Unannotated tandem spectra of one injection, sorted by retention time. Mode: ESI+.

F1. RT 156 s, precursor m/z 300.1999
191.103 45
201.073 43
209.099 49
219.140 44
232.159 56
242.107 50
245.110 51
253.219 55
263.090 48
263.138 60
264.253 49
283.086 44
298.246 51
300.201 100

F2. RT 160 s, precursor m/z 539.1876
130.061 37
164.077 34
167.199 40
199.055 35
254.042 41
255.040 46
275.060 35
290.101 36
458.229 35
479.272 36
498.991 36
537.240 40
537.284 37
539.192 100

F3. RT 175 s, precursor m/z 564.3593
132.913 12
133.085 15
177.110 20
234.046 13
251.003 13
257.052 11
265.098 12
337.149 13
447.501 16
454.228 13
459.282 19
547.328 100
548.345 27
564.361 99

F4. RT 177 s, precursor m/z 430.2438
91.063 13
115.035 19
126.054 12
155.201 15
169.052 12
216.126 18
253.158 14
287.149 12
337.054 12
385.118 13
391.727 15
392.882 13
397.000 12
430.243 100

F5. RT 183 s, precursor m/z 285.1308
83.110 4
151.005 3
173.181 4
175.096 3
189.970 3
193.099 3
207.213 3
208.846 4
234.167 3
239.149 4
266.136 4
271.953 3
283.113 13
285.131 100

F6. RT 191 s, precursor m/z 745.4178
107.052 19
157.106 16
233.066 15
297.009 21
301.070 15
368.044 16
369.095 18
401.115 16
621.677 20
650.558 17
686.134 15
688.916 16
741.391 17
745.420 100

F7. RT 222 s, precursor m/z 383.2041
123.041 24
137.059 28
213.124 25
232.052 29
237.094 22
244.148 25
251.129 25
267.172 27
325.237 28
336.094 23
363.158 25
365.175 23
381.191 31
383.202 100

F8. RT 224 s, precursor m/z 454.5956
132.089 74
135.084 100
177.110 68
198.864 79
200.008 73
224.091 70
346.199 83
383.113 76
433.201 70
445.163 91
447.273 76
452.149 92
452.265 99
452.952 74

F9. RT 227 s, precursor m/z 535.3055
131.130 27
239.078 26
281.294 30
306.137 27
366.138 29
395.676 30
401.098 30
405.162 32
455.013 32
463.244 27
496.593 37
496.934 39
522.904 43
535.298 100

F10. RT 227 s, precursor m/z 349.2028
74.977 62
172.959 61
191.086 65
202.109 58
211.012 78
211.999 58
218.801 91
230.996 84
233.115 62
275.067 65
295.191 61
331.190 77
347.137 80
349.202 100

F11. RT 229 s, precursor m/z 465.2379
110.040 82
177.095 77
194.052 64
277.160 61
283.019 70
295.161 73
339.210 65
373.240 73
381.226 70
409.225 70
447.235 88
463.162 62
463.226 100
463.276 88

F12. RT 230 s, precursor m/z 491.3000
97.103 42
123.040 44
134.996 44
146.095 39
147.044 43
199.120 48
199.148 45
221.141 100
245.132 40
287.149 45
310.102 41
363.158 43
475.274 56
489.241 57

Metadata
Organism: Homo sapiens
Instrument: maXis
Clinical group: healthy
Method: electrospray ionization (positive), C18 reverse phase, maXis Impact
Material: skin swab
Extract: ethanol-water (1:1)
Dataset: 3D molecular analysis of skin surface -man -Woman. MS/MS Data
